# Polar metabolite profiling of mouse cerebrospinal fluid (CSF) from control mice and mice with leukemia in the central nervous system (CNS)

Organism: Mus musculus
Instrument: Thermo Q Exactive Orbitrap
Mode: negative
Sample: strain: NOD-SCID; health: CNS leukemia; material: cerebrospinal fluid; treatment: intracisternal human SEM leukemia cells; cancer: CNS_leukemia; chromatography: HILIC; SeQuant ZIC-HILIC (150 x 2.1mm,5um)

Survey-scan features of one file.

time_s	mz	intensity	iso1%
980	137.036	4.9e5	-
982	257.982	4.1e6	14
982	426.938	1.7e6	16
982	416.947	1.4e6	-
982	350.976	9.9e5	15
982	152.989	9.1e5	-
985	123.999	2.2e6	-
988	306.986	3.7e6	12
988	257.982	1.5e6	12
988	426.938	1.3e6	15
988	416.947	5.8e5	-
988	259.984	4.8e5	-
990	123.999	1.9e6	-
995	231.974	7.7e5	-
995	257.981	7.7e5	16
1000	257.981	7.7e5	-
1001	128.035	4.7e6	-
1001	106.996	4.2e6	-
1001	117.019	2.2e6	-
1001	123.999	2.1e6	-
1001	124.040	1.4e6	-
1001	172.958	1.2e6	-
1001	110.025	6.7e5	-
1001	94.993	5.0e5	-
1003	362.993	5.1e6	19
1003	257.981	4.9e6	13
1003	426.937	4.0e6	15
1003	306.985	3.8e6	-
1003	275.013	3.4e6	9
1003	122.968	2.0e6	-
1003	152.989	1.7e6	13
1003	188.939	1.1e6	-
1003	228.932	1.1e6	-
1003	350.975	1.1e6	15
1003	416.947	1.1e6	15
1003	166.957	1.1e6	-
1003	138.986	9.9e5	-
1003	110.991	8.0e5	-
1003	228.013	6.4e5	-
1003	237.125	5.3e5	-
1003	458.909	5.2e5	-
1003	184.968	5.2e5	-
1008	99.009	1.6e6	-
1008	98.967	1.1e6	-
1008	251.016	5.3e5	6
1009	106.996	5.1e6	-
1009	129.019	4.5e6	-
1009	89.024	3.6e6	-
1009	88.004	1.5e6	-
1009	257.982	9.8e5	-
1009	127.999	5.4e5	-
1011	123.999	1.8e6	-
1011	80.965	1.1e6	-
1011	137.036	4.7e5	-
1014	80.012	2.0e6	-
1016	259.984	5.5e6	-
1016	384.975	4.4e6	-
1016	228.013	4.0e6	-
1016	269.039	3.6e6	-
1016	456.940	3.3e6	18
1016	245.015	3.1e6	-
1016	123.999	3.1e6	-
1016	333.019	2.9e6	16
1016	152.989	2.7e6	-
1016	138.020	2.2e6	8
1016	343.967	1.9e6	-
1016	276.987	1.8e6	-
1016	350.975	1.8e6	14
1016	338.958	1.8e6	-
1016	229.986	1.7e6	-
1016	289.029	1.7e6	11
1016	372.957	1.6e6	-
1016	321.985	1.6e6	-
1016	277.995	1.4e6	-
1016	246.023	1.4e6	-
1016	321.001	1.2e6	18
1016	292.964	1.1e6	-
1016	140.978	1.1e6	-
1016	366.987	9.8e5	-
1016	229.959	9.0e5	-
1016	260.993	9.0e5	-
1016	316.040	8.2e5	-
1016	365.976	7.7e5	-
1016	410.960	6.8e5	-
1016	386.973	6.2e5	-
1016	398.958	6.1e5	-
1016	319.003	5.0e5	-
1019	127.004	8.3e5	-
1021	162.966	5.4e5	-
1022	96.988	3.3e6	-
1022	145.014	2.8e6	-
1022	162.953	1.1e6	-
1024	246.898	2.0e6	-
1024	220.919	1.0e6	-
1024	140.934	7.4e5	-
1024	157.012	6.5e5	-
1024	188.956	6.4e5	-
1024	74.962	5.5e5	-
1025	182.923	8.6e5	-
1025	394.852	5.7e5	-
1027	129.019	2.8e6	-
1027	180.926	2.8e6	-
1027	286.891	2.4e6	-
1027	352.863	2.2e6	-
1027	392.855	1.7e6	-
1027	162.967	1.3e6	-
1027	354.860	7.5e5	-
1029	416.947	4.1e6	-
1029	306.985	3.5e6	-
1029	219.969	3.0e6	-
1029	275.013	2.9e6	-
1029	362.993	2.9e6	-
1029	456.940	2.5e6	-
1029	228.013	2.1e6	-
1029	228.920	1.5e6	-
1029	364.991	1.2e6	-
1029	259.961	8.8e5	-
1029	288.888	7.9e5	-
1029	82.975	6.0e5	-
1029	350.976	5.8e5	-
1029	188.930	5.2e5	-
1030	402.884	2.2e6	-
1030	825.230	1.4e6	-
1030	378.887	1.2e6	-
1030	508.849	7.5e5	-
1031	579.812	5.0e6	-
1032	368.384	4.5e6	-
1032	190.955	4.4e6	-
1032	758.758	3.3e6	-
1032	507.836	2.9e6	-
1032	230.936	2.9e6	-
1032	150.962	1.4e6	-
1032	162.954	1.3e6	-
1032	458.827	1.1e6	-
1032	134.973	1.1e6	-
1032	895.372	9.5e5	-
1032	156.955	9.3e5	-
1032	387.879	6.9e5	-
1032	100.988	6.4e5	-
1032	720.770	5.5e5	-
1032	749.766	5.4e5	-
1033	442.865	1.8e6	-
1033	498.819	5.5e5	-
1033	401.370	4.2e6	-
1033	844.727	4.1e6	18
1033	453.850	3.9e6	-
1033	877.712	3.7e6	-
1033	296.919	3.3e6	-
1033	613.301	1.9e6	11
1033	983.677	1.6e6	-
1033	666.282	1.5e6	-
1033	162.953	1.4e6	-
1033	792.245	1.3e6	61
1033	873.383	1.1e6	-
1033	686.781	1.0e6	-
1033	84.991	8.4e5	-
1033	633.797	8.4e5	-
1033	91.638	6.7e5	-
1033	248.895	6.6e5	-
1033	168.973	4.8e5	-
1035	468.856	1.5e6	-
1035	400.896	7.5e5	-
1035	652.791	5.6e6	-
1035	484.851	4.8e6	-
1035	362.891	2.9e6	5
1035	228.922	1.4e6	-
1035	311.930	1.3e6	-
1035	270.928	1.3e6	-
1035	692.785	1.1e6	-
1035	560.819	1.0e6	-
1035	696.778	9.8e5	-
1035	860.052	9.6e5	-
1035	91.639	9.4e5	-
1035	246.942	9.1e5	-
1035	389.878	8.0e5	-
1035	101.989	7.6e5	-
1035	100.987	7.4e5	-
1035	574.821	6.7e5	-
1035	268.909	5.5e5	-
1035	646.791	5.4e5	-
1035	315.402	5.0e5	51
1035	188.930	4.5e5	-
1036	508.834	1.1e6	-
1037	348.388	4.2e6	-
1037	864.722	2.7e6	-
1037	590.815	9.0e5	14
1037	898.210	8.4e5	-
1037	931.193	7.0e5	-
1037	123.971	6.9e5	-
1037	944.026	6.7e5	-
1037	343.897	6.4e5	-
1038	683.443	1.2e6	-
1038	377.902	7.0e5	-
1038	417.895	4.6e5	-
1038	526.828	2.4e6	-
1038	654.790	2.3e6	13
1038	547.828	2.0e6	-
1038	739.261	1.6e6	-
1038	560.317	1.6e6	-
1038	145.014	1.1e6	-
1038	601.806	9.4e5	-
1038	838.062	7.8e5	-
1038	909.714	6.3e5	-
1038	335.398	6.1e5	-
1038	586.818	4.7e5	-
1038	789.742	4.6e5	-
1039	294.921	8.5e5	-
1040	791.743	5.3e6	-
1040	229.935	4.4e6	-
1040	480.853	4.4e6	6
1040	256.927	3.9e6	6
1040	897.708	3.9e6	-
1040	950.691	2.1e6	-
1040	802.745	2.1e6	-
1040	296.908	1.9e6	-
1040	686.280	1.5e6	13
1040	970.687	1.5e6	-
1040	719.266	1.4e6	127
1040	707.773	1.3e6	-
1040	162.967	1.3e6	-
1040	228.944	1.2e6	-
1040	845.229	1.1e6	-
1040	789.407	1.1e6	-
1040	580.313	1.0e6	87
1040	878.213	9.3e5	98
1040	813.738	7.9e5	-
1040	183.984	7.2e5	-
1040	168.962	6.9e5	-
1040	228.941	6.5e5	-
1040	767.419	6.5e5	-
1040	103.413	5.8e5	-
1040	270.942	5.7e5	-
1040	79.865	5.7e5	-
1040	917.703	5.0e5	-
1040	185.976	4.6e5	-
1041	271.938	1.5e6	-
1041	145.984	5.6e6	-
1041	96.988	4.8e6	-
1041	908.711	4.4e6	-
1041	613.802	3.4e6	42
1041	124.002	3.3e6	-
1041	336.901	2.8e6	6
1041	205.966	1.3e6	-
1041	295.405	1.3e6	-
1041	334.880	1.2e6	-
1041	400.847	1.2e6	-
1041	548.829	1.0e6	-
1041	732.094	1.0e6	-
1041	772.249	9.8e5	101
1041	161.976	8.8e5	-
1041	190.944	8.5e5	-
1041	294.887	8.2e5	-
1041	204.971	8.0e5	-
1041	754.086	7.3e5	-
1041	124.972	6.4e5	-
1041	245.958	5.3e5	-
1041	228.916	5.0e5	-
1041	655.291	5.0e5	-
1041	416.900	4.6e5	-
1041	803.074	4.6e5	-
1043	666.784	1.2e6	-
1043	100.002	1.1e6	-
1043	633.297	1.0e6	-
1043	760.757	9.2e5	-
1043	739.762	8.3e5	-
1043	82.975	6.9e5	-
1043	356.904	6.7e5	-
1043	111.009	6.4e5	-
1043	102.990	5.3e5	-
1045	314.900	5.4e6	-
1045	335.900	5.2e6	-
1045	272.922	5.0e6	4
1045	441.864	3.1e6	-
1045	368.885	2.7e6	-
1045	163.963	2.5e6	-
1045	348.888	2.2e6	-
1045	164.964	2.1e6	-
1045	269.928	1.7e6	-
1045	257.982	1.3e6	-
1045	400.841	1.2e6	-
1045	165.973	1.2e6	-
1045	866.722	1.2e6	-
1045	334.876	1.2e6	-
1045	145.014	9.0e5	-
1045	643.799	5.9e5	-
1045	456.940	5.5e5	-
1046	100.987	7.3e5	-
1048	162.967	1.1e6	-
1048	277.925	9.4e5	-
1049	310.935	4.9e5	-
1049	189.943	1.7e6	-
1049	171.960	7.7e5	-
1049	188.930	5.2e5	-
1049	228.947	4.6e5	-
1051	746.747	1.3e6	-
1051	257.981	1.1e6	-
1051	167.961	1.0e6	-
1051	230.947	8.7e5	-
1051	832.715	8.0e5	-
1051	227.966	7.0e5	-
1051	227.022	5.8e5	-
1052	673.769	1.3e6	-
1052	693.765	1.3e6	-
1052	129.019	1.9e6	-
1052	799.730	1.2e6	-
1052	726.751	1.1e6	-
1052	852.715	8.2e5	-
1052	885.698	7.8e5	-
1054	376.371	4.6e5	-
1054	408.855	5.6e6	11
1054	946.670	1.8e6	-
1054	567.803	1.8e6	12
1054	620.786	1.6e6	21
1054	587.798	9.3e5	-
1054	629.776	4.5e5	-
1056	734.738	1.6e6	-
1056	162.953	1.0e6	-
1057	640.782	1.5e6	-
1057	522.806	5.5e6	-
1057	375.869	4.0e6	10
1057	562.800	3.5e6	-
1057	840.705	2.9e6	16
1057	129.019	1.7e6	-
1057	668.765	1.1e6	10
1057	461.837	9.7e5	13
1057	342.883	9.6e5	-
1057	145.014	8.6e5	-
1057	260.952	8.4e5	-
1057	779.734	7.4e5	-
1057	905.694	7.1e5	-
1057	188.931	4.8e5	-
1057	127.003	4.7e5	-
1058	628.773	4.0e6	-
1058	681.756	4.9e5	36
1059	355.873	4.6e6	9
1059	288.896	8.1e5	-
1059	701.752	6.0e5	-
1059	924.684	5.5e5	-
1059	774.731	5.0e5	-
1059	356.375	4.9e5	-
1059	524.804	4.7e5	-
1060	351.874	5.1e5	-
1060	162.967	9.5e5	-
1060	383.856	7.5e5	-
1060	409.357	6.3e5	-
1060	100.988	6.0e5	-
1060	302.891	5.1e5	-
1060	523.809	4.5e5	-
1062	138.941	3.6e6	-
1062	416.947	1.7e6	-
1062	284.898	1.6e6	-
1062	257.981	1.6e6	17
1062	246.904	1.4e6	-
1062	500.825	1.1e6	9
1062	259.984	1.1e6	14
1062	363.860	8.4e5	-
1062	372.957	8.3e5	14
1062	856.678	7.8e5	-
1062	644.747	7.6e5	-
1062	578.774	7.2e5	-
1062	362.993	5.6e5	-
1062	245.909	5.3e5	-
1062	648.768	5.1e5	31
1064	226.018	5.2e6	-
1064	116.960	2.5e6	-
1064	160.949	1.3e6	-
1064	750.713	6.2e5	-
1065	538.780	1.1e6	-
1065	472.809	1.4e6	-
1065	352.869	7.0e5	-
1065	303.975	5.2e5	-
1067	145.014	1.4e6	-
1068	182.931	4.1e6	-
1068	120.067	2.5e6	-
1068	366.844	2.0e6	-
1068	326.852	2.0e6	5
1068	260.880	1.9e6	-
1068	432.816	1.8e6	-
1068	99.009	1.1e6	-
1068	438.929	1.0e6	-
1068	206.911	1.0e6	-
1070	180.932	6.3e5	-
1072	138.942	3.3e6	-
1072	116.960	3.1e6	-
1072	95.986	1.6e6	-
1072	200.942	6.5e5	-
1073	139.976	2.3e6	-
1073	220.887	1.4e6	-
1073	432.921	5.2e5	-
1075	72.970	5.1e5	-
1076	127.004	6.2e5	-
1081	120.067	1.7e6	-
1083	89.024	3.3e6	-
1085	306.985	3.6e6	15
1085	145.014	2.6e6	-
1085	257.981	2.0e6	13
1085	362.993	1.3e6	16
1085	416.947	1.2e6	15
1085	275.013	9.2e5	13
1085	426.938	6.6e5	15
